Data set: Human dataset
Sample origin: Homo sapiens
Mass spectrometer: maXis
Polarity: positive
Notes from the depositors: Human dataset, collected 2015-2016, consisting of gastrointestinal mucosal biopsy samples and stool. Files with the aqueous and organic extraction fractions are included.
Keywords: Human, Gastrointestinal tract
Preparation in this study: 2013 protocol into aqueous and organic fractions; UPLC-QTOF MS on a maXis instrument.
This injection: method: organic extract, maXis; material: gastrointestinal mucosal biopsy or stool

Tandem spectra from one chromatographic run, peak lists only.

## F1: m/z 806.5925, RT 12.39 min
m_z = [86.0983, 97.1058, 107.0896, 109.1049, 121.1062, 133.1066, 135.1195, 146.9873, 147.9890, 164.9971, 184.0799, 185.0813, 263.2424, 265.2569, 361.2847, 387.2986, 443.2726, 465.2498, 467.2668, 502.3460, 524.3276, 526.3515, 601.5375, 602.5394, 603.5484, 605.5727, 623.5190, 624.5229, 625.5251, 627.5501, 747.5165, 748.5200, 749.5279, 750.5369, 751.5487, 806.5921];
RelativeIntensity = [21, 20, 30, 32, 30, 21, 23, 1000, 49, 31, 516, 34, 47, 47, 25, 24, 22, 38, 49, 23, 26, 20, 245, 88, 19, 30, 590, 270, 95, 73, 472, 304, 83, 19, 89, 684];

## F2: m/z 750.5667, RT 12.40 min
m_z = [109.1069, 117.0732, 119.0897, 121.1046, 123.1193, 125.0054, 133.1066, 135.1211, 146.9877, 147.1223, 157.1048, 164.0125, 171.1220, 175.1516, 184.0794, 185.0821, 186.0851, 203.1861, 269.2341, 292.3087, 294.3242, 305.2934, 307.3097, 330.2882, 361.2844, 362.2871, 363.2914, 387.2989, 390.2893, 392.3030, 605.5673, 606.5738, 607.5788, 609.5432, 610.5439, 611.5619];
RelativeIntensity = [43, 86, 55, 78, 53, 54, 60, 71, 42, 51, 46, 44, 85, 40, 1000, 149, 63, 108, 71, 119, 68, 91, 64, 67, 974, 277, 41, 68, 256, 88, 100, 239, 52, 58, 75, 73];

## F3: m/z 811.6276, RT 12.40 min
m_z = [95.0915, 123.1206, 146.9872, 147.9904, 148.9901, 164.9989, 184.0797, 185.0823, 208.0049, 265.2580, 341.3145, 502.3489, 503.3497, 504.3611, 505.3677, 602.5372, 603.5496, 605.5672, 606.5710, 607.5707, 623.5194, 624.5217, 625.5311, 626.5329, 627.5511, 628.5557, 629.5657, 630.5801, 748.5216, 749.5244, 751.5504, 752.5508, 807.5923, 808.6053, 809.6084, 811.6235];
RelativeIntensity = [26, 27, 672, 66, 32, 46, 1000, 87, 106, 31, 26, 41, 31, 38, 31, 35, 31, 232, 95, 26, 60, 70, 94, 27, 333, 122, 79, 30, 54, 59, 239, 122, 53, 172, 56, 203];

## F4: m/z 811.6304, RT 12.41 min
m_z = [125.0033, 146.9871, 164.9940, 184.0803, 185.0824, 208.0069, 267.2748, 467.2690, 469.2756, 502.3391, 504.3615, 505.3695, 506.3784, 603.5416, 604.5533, 605.5685, 606.5722, 623.5165, 624.5229, 625.5307, 626.5301, 627.5509, 628.5574, 629.5702, 631.5922, 747.5124, 748.5206, 749.5255, 750.5266, 751.5487, 752.5508, 753.5571, 807.5982, 808.5988, 809.6071, 811.6271];
RelativeIntensity = [32, 729, 29, 1000, 81, 67, 39, 36, 30, 26, 55, 30, 49, 32, 26, 135, 97, 31, 58, 86, 40, 298, 140, 68, 27, 26, 80, 95, 36, 307, 117, 64, 72, 120, 48, 314];

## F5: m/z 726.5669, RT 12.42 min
m_z = [91.0584, 105.0749, 109.1059, 119.0925, 121.1048, 133.1081, 149.1392, 155.0161, 163.1552, 164.0124, 173.1418, 184.0790, 201.1699, 245.2385, 263.2432, 279.2764, 292.3084, 306.2887, 308.3062, 337.2849, 338.2901, 339.3007, 361.2845, 362.2913, 363.3010, 364.2741, 365.2726, 390.2873, 391.2933, 392.3058, 484.2940, 565.5809, 583.5266, 585.5392, 586.5522, 589.5344];
RelativeIntensity = [37, 43, 39, 42, 67, 46, 49, 51, 40, 91, 56, 42, 45, 48, 41, 60, 129, 91, 42, 1000, 227, 388, 215, 138, 73, 169, 47, 128, 39, 65, 37, 43, 38, 102, 53, 99];

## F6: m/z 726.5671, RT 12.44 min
m_z = [109.1052, 111.0842, 121.1064, 123.1203, 133.1068, 135.1215, 137.1357, 164.0129, 175.1566, 263.2462, 266.2935, 279.2798, 292.3117, 293.3111, 294.3321, 305.2919, 306.2931, 307.3036, 308.3062, 337.2849, 338.2898, 339.3020, 340.3028, 361.2838, 362.2863, 363.2977, 364.2730, 365.2729, 390.2910, 390.3340, 391.2897, 392.3045, 464.3272, 585.5418, 586.5453, 589.5388];
RelativeIntensity = [40, 34, 47, 67, 47, 75, 40, 34, 42, 74, 43, 89, 102, 39, 37, 66, 61, 52, 44, 1000, 209, 263, 40, 163, 40, 55, 78, 38, 251, 37, 45, 44, 47, 152, 63, 66];

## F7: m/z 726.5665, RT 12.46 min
m_z = [95.0889, 107.0934, 109.1043, 133.1062, 135.1212, 137.1376, 151.1158, 161.1378, 163.1555, 175.1531, 184.0855, 189.1722, 191.1836, 245.2334, 263.2458, 279.2748, 292.3076, 293.3047, 305.2941, 306.2916, 337.2848, 338.2866, 339.2994, 340.2978, 361.2874, 362.2889, 363.3002, 364.2987, 365.2996, 390.2900, 391.2940, 392.3028, 464.3281, 550.5740, 585.5371, 586.5422];
RelativeIntensity = [66, 39, 71, 44, 73, 36, 31, 42, 39, 41, 32, 29, 30, 53, 43, 35, 85, 35, 51, 33, 1000, 270, 301, 30, 87, 28, 179, 56, 33, 185, 63, 38, 36, 29, 93, 60];

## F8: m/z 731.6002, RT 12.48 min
m_z = [95.0898, 109.1044, 121.1096, 125.0033, 135.1232, 149.1365, 161.1396, 164.0875, 183.2126, 184.0790, 185.0827, 264.2525, 265.2613, 294.3261, 306.2928, 307.3095, 308.3043, 337.2831, 338.2858, 339.2993, 340.3021, 363.2979, 364.3073, 365.3055, 367.3352, 392.3031, 393.3119, 467.3469, 550.5673, 568.5839, 588.5610, 589.5554, 589.5626, 590.5403, 591.5380, 591.5871];
RelativeIntensity = [25, 20, 32, 25, 32, 30, 18, 17, 25, 1000, 44, 20, 29, 35, 20, 52, 39, 72, 77, 590, 126, 24, 27, 20, 38, 75, 30, 19, 62, 23, 25, 57, 58, 26, 18, 21];

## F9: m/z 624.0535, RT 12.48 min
m_z = [267.9502, 269.9466, 287.9588, 289.9541, 290.9371, 331.9641, 352.9556, 391.9872, 393.9855, 395.9752, 413.9884, 415.9844, 456.0016, 457.9972, 476.0086, 478.0042, 540.0234, 541.0231, 558.0328, 622.0496, 622.1712, 624.0549];
RelativeIntensity = [12, 10, 14, 17, 15, 22, 11, 11, 35, 11, 30, 26, 30, 20, 36, 77, 159, 20, 73, 1000, 10, 36];

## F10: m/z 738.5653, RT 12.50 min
m_z = [129.0576, 133.1041, 136.1234, 146.9855, 149.1376, 171.1049, 173.1405, 174.1501, 177.1660, 181.0907, 183.0729, 184.0789, 185.0834, 189.1721, 203.1830, 259.2694, 280.3136, 281.2842, 293.2897, 361.2470, 361.2845, 362.2888, 363.0135, 378.2890, 404.3210, 448.3208, 535.5182, 557.4990, 598.5544, 599.5309, 601.5428, 679.4860, 680.4916, 681.5044, 735.6451, 738.5750];
RelativeIntensity = [122, 230, 130, 358, 122, 120, 138, 136, 318, 128, 150, 868, 354, 182, 240, 130, 134, 124, 152, 124, 1000, 300, 130, 404, 154, 130, 174, 122, 152, 158, 288, 446, 160, 156, 128, 164];

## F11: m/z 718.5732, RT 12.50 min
m_z = [95.0883, 109.1049, 123.1220, 125.0041, 155.0145, 164.0144, 179.1832, 182.8336, 184.0797, 184.1139, 185.0824, 186.0868, 189.1635, 239.2410, 265.2620, 283.2914, 308.3093, 313.2819, 324.3340, 338.2867, 339.2969, 340.2968, 476.3273, 535.5086, 539.5017, 575.5235, 576.5472, 577.5391, 577.6316, 578.5410, 578.6808, 579.5419, 580.5449, 599.5226, 650.4182, 679.5002];
RelativeIntensity = [29, 29, 28, 28, 17, 13, 16, 14, 1000, 61, 73, 14, 16, 26, 18, 13, 17, 17, 15, 14, 26, 16, 15, 14, 13, 37, 14, 348, 13, 115, 13, 47, 13, 13, 12, 22];

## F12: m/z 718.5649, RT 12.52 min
m_z = [93.0763, 95.0886, 109.1036, 113.1028, 120.9693, 121.1048, 123.1216, 125.0041, 125.1353, 135.1216, 150.0214, 164.0147, 165.1691, 178.1761, 184.0796, 185.0824, 186.0829, 239.2436, 247.2513, 265.2603, 266.2614, 282.2839, 308.3057, 313.2837, 331.2567, 339.2991, 444.3104, 575.5144, 576.5208, 576.8770, 577.5375, 578.5404, 578.6169, 578.7001, 579.5446, 716.5890];
RelativeIntensity = [14, 21, 41, 14, 18, 41, 24, 79, 14, 33, 14, 15, 20, 15, 1000, 91, 23, 56, 28, 48, 21, 37, 40, 43, 14, 37, 14, 33, 26, 14, 570, 279, 16, 17, 63, 18];

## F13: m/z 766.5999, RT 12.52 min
m_z = [76.9826, 90.8821, 108.0459, 109.1106, 125.0055, 146.9868, 164.0138, 184.0799, 185.0825, 186.0839, 225.2032, 265.2652, 342.3277, 387.2952, 387.3220, 388.3031, 406.3329, 467.2717, 526.3399, 563.5239, 564.5204, 577.5414, 578.5375, 579.5508, 585.5033, 605.5593, 623.5780, 625.5460, 627.5491, 628.5585, 704.9327, 709.4973, 710.5098, 763.6242, 764.6255, 766.6006];
RelativeIntensity = [15, 14, 13, 14, 30, 177, 24, 1000, 100, 24, 13, 14, 17, 24, 16, 13, 20, 15, 19, 44, 21, 25, 34, 34, 102, 27, 15, 16, 53, 17, 13, 89, 22, 18, 18, 73];

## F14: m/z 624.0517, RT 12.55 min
m_z = [267.9507, 269.9460, 289.9520, 331.9648, 351.9676, 373.9758, 393.9811, 395.9751, 413.9888, 415.9852, 456.0023, 457.9982, 476.0069, 478.0057, 540.0241, 541.0263, 558.0346, 622.0494, 624.0501];
RelativeIntensity = [14, 12, 14, 28, 15, 11, 25, 13, 32, 26, 36, 21, 34, 57, 129, 17, 53, 1000, 26];

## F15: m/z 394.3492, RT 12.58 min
m_z = [109.9961, 121.0667, 128.9848, 130.1614, 133.0986, 134.0978, 137.1375, 144.1382, 145.0177, 150.9880, 156.9866, 165.0192, 184.0735, 187.0213, 190.1029, 199.0247, 201.1616, 208.9577, 209.1992, 217.1685, 227.0715, 228.9445, 230.9459, 262.2542, 264.2635, 266.1766, 266.1993, 268.0284, 271.1386, 276.2423, 323.0685, 323.2555, 349.2372, 353.1419, 370.2966, 394.3484];
RelativeIntensity = [76, 55, 68, 80, 77, 283, 68, 70, 58, 61, 62, 58, 108, 75, 73, 77, 69, 57, 62, 62, 66, 70, 62, 69, 100, 62, 78, 65, 61, 77, 72, 103, 59, 57, 75, 1000];

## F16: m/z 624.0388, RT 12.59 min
m_z = [125.9942, 247.9346, 267.9454, 274.9332, 289.9435, 290.9290, 291.9416, 292.9241, 331.9586, 333.9539, 351.9614, 353.9526, 393.9738, 413.9783, 415.9750, 416.9674, 455.9901, 457.9906, 475.9933, 477.9919, 478.9906, 540.0098, 541.0102, 558.0217, 559.0237, 622.0336, 624.0386];
RelativeIntensity = [11, 13, 12, 14, 13, 11, 12, 10, 23, 14, 21, 21, 34, 25, 25, 10, 32, 11, 41, 59, 12, 143, 20, 65, 13, 1000, 25];

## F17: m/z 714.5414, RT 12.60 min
m_z = [64.9208, 95.0859, 109.1004, 111.1143, 121.1030, 123.0422, 149.1330, 153.1328, 155.0093, 161.1348, 184.0734, 185.0759, 239.2369, 247.2440, 265.2544, 268.0362, 280.2603, 282.2770, 295.8472, 296.3226, 303.2713, 308.2939, 313.2762, 324.3250, 325.2775, 337.2732, 338.2784, 339.2843, 341.3019, 378.2792, 383.2460, 452.3300, 575.5070, 577.5175, 577.5981, 578.5190];
RelativeIntensity = [23, 36, 60, 30, 33, 20, 43, 21, 24, 32, 449, 26, 44, 44, 53, 22, 29, 29, 20, 23, 22, 62, 70, 25, 28, 239, 35, 56, 24, 51, 21, 21, 26, 1000, 33, 70];

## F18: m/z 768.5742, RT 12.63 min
m_z = [95.0866, 105.0736, 109.1025, 121.1068, 125.1338, 133.1068, 137.1346, 141.1641, 146.9854, 161.0993, 164.0151, 184.0784, 185.0820, 203.1876, 267.2778, 287.2463, 308.3604, 310.3224, 330.2874, 339.2997, 341.3138, 342.3189, 361.2792, 419.1780, 465.3207, 482.3337, 563.5204, 579.5517, 580.5411, 585.5038, 627.5524, 628.5542, 629.5612, 709.4948, 766.5796, 768.5682];
RelativeIntensity = [40, 55, 27, 38, 30, 45, 30, 35, 116, 35, 59, 1000, 68, 118, 48, 31, 29, 46, 43, 27, 351, 38, 31, 26, 26, 30, 50, 29, 33, 87, 661, 365, 87, 40, 60, 72];

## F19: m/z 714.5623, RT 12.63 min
m_z = [109.1067, 121.1039, 125.0121, 184.0788, 186.0936, 217.2025, 237.2254, 239.2463, 245.2324, 247.2440, 263.2410, 265.2628, 280.2843, 282.2836, 293.2919, 298.3248, 308.3052, 313.2085, 313.2807, 337.2819, 338.2872, 339.3002, 340.2983, 341.3171, 378.2882, 379.2979, 436.2961, 573.5475, 574.4635, 574.5403, 575.5129, 577.5341, 577.6158, 578.5439, 711.4349, 712.4482];
RelativeIntensity = [76, 29, 29, 634, 43, 29, 30, 41, 40, 32, 53, 80, 34, 42, 50, 33, 36, 34, 71, 363, 104, 63, 31, 32, 64, 40, 41, 30, 33, 32, 50, 1000, 36, 42, 43, 44];

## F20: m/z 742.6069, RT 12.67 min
m_z = [97.1063, 105.0764, 109.1075, 111.1251, 121.1077, 121.1207, 123.1231, 125.0059, 135.1225, 146.0043, 149.1399, 162.1227, 164.0162, 179.1859, 184.0820, 185.0845, 247.2506, 263.2444, 265.2648, 308.3084, 337.2997, 339.3058, 361.2890, 419.2800, 455.8636, 480.3731, 577.5498, 599.5468, 603.5623, 604.5651, 605.5767, 605.6776, 698.4993, 740.5581, 740.5953, 742.6017];
RelativeIntensity = [32, 24, 51, 34, 34, 27, 26, 39, 45, 22, 22, 22, 67, 22, 1000, 91, 30, 25, 151, 51, 24, 70, 25, 23, 24, 24, 34, 36, 805, 176, 203, 26, 25, 42, 37, 57];

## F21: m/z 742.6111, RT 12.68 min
m_z = [95.0900, 97.1079, 109.1108, 111.1228, 123.1248, 125.0092, 149.0934, 149.1445, 153.1349, 163.1529, 164.0170, 165.1689, 184.0084, 184.0835, 185.0840, 247.2527, 265.2679, 267.2845, 306.2947, 308.3104, 339.3094, 340.3094, 362.2928, 378.2949, 577.5516, 599.5692, 601.5505, 603.5654, 603.6469, 603.7252, 604.5688, 605.5789, 606.5795, 682.5153, 740.5627, 742.6140];
RelativeIntensity = [44, 37, 35, 47, 38, 29, 26, 33, 26, 40, 47, 26, 26, 953, 74, 73, 128, 23, 33, 75, 35, 26, 29, 28, 39, 50, 25, 1000, 38, 24, 404, 364, 35, 34, 31, 31];

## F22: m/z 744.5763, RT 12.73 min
m_z = [95.0877, 97.1041, 109.1043, 111.0820, 111.1229, 121.1057, 123.1214, 125.0073, 135.1217, 137.1356, 149.1374, 155.1774, 163.1560, 164.0130, 166.0704, 184.0792, 185.0838, 247.2486, 263.2417, 264.2454, 265.2601, 266.2627, 267.2772, 308.3035, 338.2843, 339.2987, 340.3021, 480.3240, 603.5524, 603.6616, 603.8038, 604.5553, 604.6431, 605.5632, 606.5739, 742.6002];
RelativeIntensity = [37, 39, 30, 21, 24, 30, 47, 71, 56, 49, 50, 19, 24, 31, 21, 873, 78, 35, 43, 23, 139, 20, 40, 69, 18, 64, 20, 21, 1000, 33, 18, 480, 28, 267, 58, 54];

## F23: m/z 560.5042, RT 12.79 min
m_z = [102.9856, 111.1140, 152.1673, 161.0973, 173.1315, 219.1704, 230.1335, 233.2286, 235.0963, 240.2722, 261.1024, 290.1901, 325.3189, 392.2385, 419.2251, 420.2432, 434.3113, 445.0900, 445.3626, 459.5179, 480.3030, 506.3537, 522.1799, 530.3881, 554.3243, 556.1697, 557.1686, 557.2625, 557.4549, 557.4901, 558.4268, 560.5055];
RelativeIntensity = [79, 77, 84, 119, 52, 71, 67, 72, 70, 72, 58, 57, 54, 57, 55, 74, 104, 51, 45, 47, 51, 62, 48, 68, 47, 64, 47, 47, 57, 58, 77, 1000];

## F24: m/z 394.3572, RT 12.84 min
m_z = [91.0559, 96.0855, 106.0687, 125.0033, 134.0997, 135.1017, 147.1202, 158.9785, 163.0824, 165.0786, 166.0864, 169.0093, 179.1447, 184.0783, 184.1044, 185.0187, 185.0774, 227.1089, 229.1054, 230.1476, 249.1988, 250.2983, 264.2761, 265.2801, 303.2275, 317.2985, 323.2713, 324.2621, 332.1702, 348.2277, 349.2411, 350.1816, 366.1424, 373.1860, 392.8535, 394.3560];
RelativeIntensity = [59, 80, 56, 127, 172, 67, 67, 74, 57, 54, 54, 45, 51, 245, 106, 47, 113, 69, 53, 54, 53, 52, 191, 110, 52, 53, 56, 61, 52, 50, 49, 59, 61, 50, 64, 1000];

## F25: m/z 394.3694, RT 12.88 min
m_z = [98.9940, 109.1050, 116.9893, 125.0086, 133.0964, 134.1037, 135.1105, 137.0724, 141.0030, 143.0878, 153.0250, 153.9954, 155.0183, 171.1456, 175.0002, 175.1028, 184.0844, 184.9948, 185.0841, 189.0124, 205.2552, 237.1309, 253.7554, 264.2846, 270.7500, 271.1852, 277.2253, 279.1618, 283.1479, 307.7328, 321.2724, 323.2846, 347.2490, 349.2499, 355.2100, 394.3677];
RelativeIntensity = [74, 90, 126, 79, 128, 301, 106, 80, 87, 112, 77, 69, 90, 93, 77, 71, 513, 94, 77, 69, 79, 109, 88, 294, 110, 79, 72, 91, 106, 90, 88, 164, 96, 113, 76, 1000];

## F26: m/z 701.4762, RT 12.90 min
m_z = [48.0196, 95.0921, 97.1050, 109.1103, 135.1252, 137.1476, 141.1384, 153.1346, 164.0189, 166.1746, 223.2129, 237.1537, 256.2614, 279.2817, 308.3555, 337.2966, 337.8548, 338.2934, 339.3115, 340.3149, 341.3236, 353.1732, 364.2858, 392.3172, 486.3886, 561.5497, 562.5590, 582.0125, 589.3400, 590.3415, 644.3937, 698.5457, 699.4969, 699.5443, 699.5969, 701.4703];
RelativeIntensity = [90, 131, 92, 131, 90, 98, 93, 81, 81, 84, 107, 90, 81, 148, 81, 131, 97, 100, 777, 273, 87, 83, 294, 103, 123, 193, 95, 93, 117, 112, 97, 97, 93, 81, 89, 1000];

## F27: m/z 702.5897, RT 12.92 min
m_z = [90.0267, 97.0719, 109.1138, 111.1229, 123.1197, 133.0950, 135.1268, 137.1479, 140.1603, 177.1724, 237.1633, 247.2538, 250.1194, 253.1560, 265.2694, 267.3008, 279.2915, 280.2829, 286.1147, 313.2926, 337.2968, 339.3112, 339.3629, 340.3145, 341.8571, 364.2834, 365.2847, 392.3292, 417.5063, 438.3255, 560.5555, 561.5594, 565.5436, 629.5402, 633.4515, 656.4352];
RelativeIntensity = [50, 54, 63, 63, 55, 50, 178, 66, 54, 68, 54, 56, 71, 52, 66, 54, 65, 56, 65, 114, 70, 1000, 62, 268, 53, 329, 109, 52, 53, 76, 60, 102, 52, 56, 53, 53];

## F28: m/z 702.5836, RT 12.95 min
m_z = [111.0866, 117.0991, 124.1256, 135.1276, 151.1621, 163.1614, 165.1737, 169.1751, 173.1436, 191.1943, 192.1989, 214.1614, 223.1062, 246.2442, 265.2648, 266.2917, 279.2822, 280.2819, 292.3195, 308.3127, 311.2738, 313.2904, 314.3133, 325.3475, 337.3013, 339.3091, 340.3152, 341.3131, 364.2830, 364.3294, 444.5316, 457.4276, 463.3305, 560.5310, 561.5543, 562.5738];
RelativeIntensity = [67, 57, 76, 65, 62, 63, 64, 52, 53, 111, 56, 52, 85, 58, 103, 68, 132, 70, 53, 67, 63, 88, 58, 56, 108, 1000, 353, 106, 308, 57, 64, 56, 54, 53, 112, 84];

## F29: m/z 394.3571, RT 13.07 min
m_z = [113.0635, 120.0851, 134.0989, 135.1045, 135.1207, 139.8614, 151.0820, 158.9701, 162.0566, 174.9901, 184.0767, 186.9822, 191.0321, 196.0763, 224.8120, 226.0626, 243.1060, 248.1779, 252.1803, 254.1492, 255.1309, 264.2704, 265.2788, 280.2743, 284.1411, 285.2546, 322.1371, 322.2798, 323.3262, 332.2766, 337.1826, 339.1675, 349.2462, 355.2102, 392.2408, 394.3557];
RelativeIntensity = [97, 117, 172, 92, 88, 92, 90, 107, 76, 71, 236, 70, 92, 114, 100, 112, 90, 92, 78, 95, 76, 151, 92, 97, 75, 73, 78, 83, 107, 68, 92, 98, 119, 200, 95, 1000];

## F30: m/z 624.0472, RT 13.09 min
m_z = [245.9409, 247.9379, 248.9261, 248.9830, 269.9456, 274.9402, 287.9521, 289.9485, 290.9362, 292.9297, 311.9506, 329.9656, 331.9640, 351.9675, 353.9644, 373.9727, 393.9811, 395.9788, 413.9864, 415.9812, 455.9984, 457.9978, 476.0037, 477.0064, 478.0019, 494.0150, 540.0189, 541.0228, 558.0280, 622.0435, 624.0465];
RelativeIntensity = [11, 25, 10, 15, 19, 11, 18, 14, 18, 12, 16, 16, 16, 25, 12, 11, 46, 10, 35, 29, 40, 10, 42, 11, 81, 11, 171, 34, 60, 1000, 28];

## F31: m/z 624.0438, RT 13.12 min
m_z = [127.9930, 227.9324, 269.9371, 289.9508, 290.9308, 291.9399, 309.9606, 311.9547, 331.9600, 351.9653, 353.9601, 354.9500, 393.9762, 394.9718, 395.9723, 413.9831, 415.9778, 455.9964, 457.9859, 476.0032, 477.9940, 478.9980, 540.0130, 541.0159, 558.0259, 622.0386, 622.1276, 624.0411];
RelativeIntensity = [11, 12, 18, 18, 10, 15, 11, 11, 21, 25, 16, 10, 56, 19, 11, 30, 33, 33, 17, 27, 57, 13, 151, 20, 55, 1000, 23, 24];

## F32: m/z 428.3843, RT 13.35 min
m_z = [92.0930, 108.1177, 121.0974, 133.0666, 141.0240, 158.9613, 163.1069, 174.9935, 185.0146, 207.8522, 225.1606, 227.1365, 296.0015, 299.1630, 301.1362, 313.1718, 315.1871, 327.2314, 330.0854, 332.0819, 338.6816, 382.2505, 383.1876, 386.3263, 412.3487, 413.3654, 424.4199, 425.6821, 426.2810, 426.3139, 426.4083, 428.3816];
RelativeIntensity = [69, 51, 35, 55, 42, 60, 41, 41, 49, 45, 61, 60, 53, 34, 34, 32, 37, 42, 71, 36, 46, 39, 53, 72, 40, 43, 40, 40, 34, 105, 60, 1000];

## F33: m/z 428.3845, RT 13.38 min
m_z = [95.0887, 109.0994, 135.1172, 158.9622, 166.0416, 177.0925, 188.1148, 190.0171, 192.2099, 192.9105, 203.1814, 207.1589, 217.0999, 225.1304, 246.1877, 279.0922, 281.1182, 305.0947, 306.1616, 312.8195, 324.3212, 335.2948, 345.1905, 361.1703, 370.2399, 371.3039, 381.1275, 387.2600, 401.8126, 412.3420, 412.3924, 414.3570, 416.3497, 424.2512, 426.3747, 428.3830];
RelativeIntensity = [36, 34, 59, 30, 32, 37, 40, 34, 31, 34, 37, 36, 34, 35, 38, 24, 32, 24, 31, 25, 31, 34, 44, 43, 29, 37, 29, 29, 27, 30, 30, 37, 24, 34, 43, 1000];

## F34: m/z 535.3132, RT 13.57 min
m_z = [133.1069, 165.1581, 170.0551, 274.9287, 284.8213, 318.7873, 325.1968, 325.8029, 336.8086, 343.0976, 363.7779, 376.1588, 379.7760, 387.2263, 397.7841, 401.1729, 409.1831, 426.7991, 447.2926, 471.7974, 477.2302, 478.3468, 487.8272, 490.1832, 491.1783, 491.3458, 494.0018, 520.4072, 532.3830, 532.4702, 533.3169, 533.7598, 535.3149];
RelativeIntensity = [96, 84, 214, 100, 93, 98, 84, 124, 103, 77, 130, 89, 135, 121, 114, 77, 96, 98, 105, 93, 72, 70, 121, 107, 84, 121, 75, 89, 84, 124, 89, 79, 1000];

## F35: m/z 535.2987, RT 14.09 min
m_z = [113.1287, 140.0338, 209.0670, 236.8885, 249.0234, 260.0940, 265.2484, 267.1098, 313.1881, 318.7778, 329.1492, 331.0958, 357.1530, 371.2906, 381.7971, 401.1689, 410.1726, 414.7302, 416.7810, 424.1337, 426.7700, 439.1736, 446.7750, 447.2120, 530.9875, 532.3653, 532.4542, 533.2974, 533.4553, 535.2974];
RelativeIntensity = [97, 88, 101, 72, 108, 144, 72, 153, 74, 101, 119, 180, 81, 92, 83, 97, 70, 117, 99, 112, 83, 126, 88, 79, 81, 115, 94, 115, 99, 1000];

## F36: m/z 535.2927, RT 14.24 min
m_z = [111.0359, 145.0898, 147.0091, 158.9501, 267.2372, 281.1188, 292.9246, 301.1531, 301.2014, 319.7728, 331.1975, 334.0433, 343.1909, 356.2375, 361.7699, 367.0822, 380.1950, 399.2564, 401.2050, 424.7808, 443.2569, 447.3003, 448.8865, 453.7638, 478.3063, 487.2946, 500.4357, 519.1497, 532.4034, 533.2900, 533.4450, 533.5139, 535.2929];
RelativeIntensity = [82, 70, 101, 80, 103, 78, 72, 72, 89, 89, 84, 103, 120, 118, 129, 105, 97, 101, 84, 101, 74, 78, 108, 101, 68, 63, 68, 99, 116, 80, 80, 154, 1000];

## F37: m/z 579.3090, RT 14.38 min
m_z = [136.9691, 149.1240, 183.0492, 183.0868, 190.8899, 192.0699, 227.0697, 241.0227, 305.1300, 309.0905, 312.9149, 328.2095, 373.0128, 374.2050, 443.1270, 445.1671, 492.3135, 517.0046, 543.7496, 576.3754, 576.5020, 577.2945, 577.3549, 577.6814, 579.3107];
RelativeIntensity = [102, 81, 77, 86, 77, 68, 98, 67, 81, 84, 68, 81, 63, 103, 75, 98, 61, 84, 54, 93, 60, 56, 67, 65, 1000];

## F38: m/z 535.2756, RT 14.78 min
m_z = [109.9647, 139.9998, 158.9500, 170.0430, 170.0819, 199.0476, 214.9972, 221.1138, 222.9027, 226.9568, 248.0730, 284.7876, 285.7881, 296.1388, 315.1022, 316.7804, 321.1503, 322.2947, 336.8028, 355.2289, 367.1161, 371.1795, 377.7722, 381.7735, 402.1960, 449.1586, 471.2618, 487.2526, 490.0119, 490.2715, 531.5611, 532.3430, 532.4215, 532.5239, 533.4371, 535.2791];
RelativeIntensity = [124, 85, 75, 102, 90, 62, 79, 57, 85, 84, 85, 67, 60, 82, 80, 82, 85, 99, 64, 64, 132, 72, 87, 67, 57, 79, 55, 70, 75, 67, 62, 87, 77, 69, 62, 1000];

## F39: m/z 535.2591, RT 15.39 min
m_z = [152.9430, 158.9545, 162.0466, 178.9741, 232.9467, 249.0953, 254.8438, 257.1207, 260.8311, 273.0636, 281.9470, 282.1272, 327.1796, 331.0781, 331.1246, 350.2068, 360.9559, 374.1747, 379.1393, 401.1620, 401.2058, 403.1670, 407.8861, 429.2250, 433.0301, 452.2315, 459.0879, 467.0176, 489.2646, 532.2438, 532.3217, 532.4135, 533.2852, 533.3281, 533.4183, 535.2581];
RelativeIntensity = [86, 73, 127, 68, 88, 91, 89, 74, 55, 71, 60, 86, 61, 60, 69, 93, 64, 88, 61, 53, 106, 91, 66, 56, 107, 53, 84, 66, 55, 81, 64, 53, 119, 180, 66, 1000];

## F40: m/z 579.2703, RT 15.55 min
m_z = [116.9580, 123.0277, 139.0589, 191.9548, 199.0300, 214.0556, 227.0601, 246.9233, 251.0885, 311.0678, 327.0933, 327.1845, 328.1934, 331.0811, 343.1787, 344.1810, 346.1640, 365.0873, 373.1895, 374.1743, 386.7429, 399.1060, 402.8752, 409.0907, 443.2598, 445.0820, 510.6570, 534.2206, 538.4785, 566.9385, 575.4606, 576.2953, 577.1641, 577.3035, 579.2701];
RelativeIntensity = [70, 89, 111, 96, 55, 73, 73, 54, 80, 109, 68, 104, 57, 88, 77, 54, 109, 96, 88, 59, 95, 82, 77, 89, 75, 57, 129, 70, 68, 57, 59, 64, 118, 84, 1000];
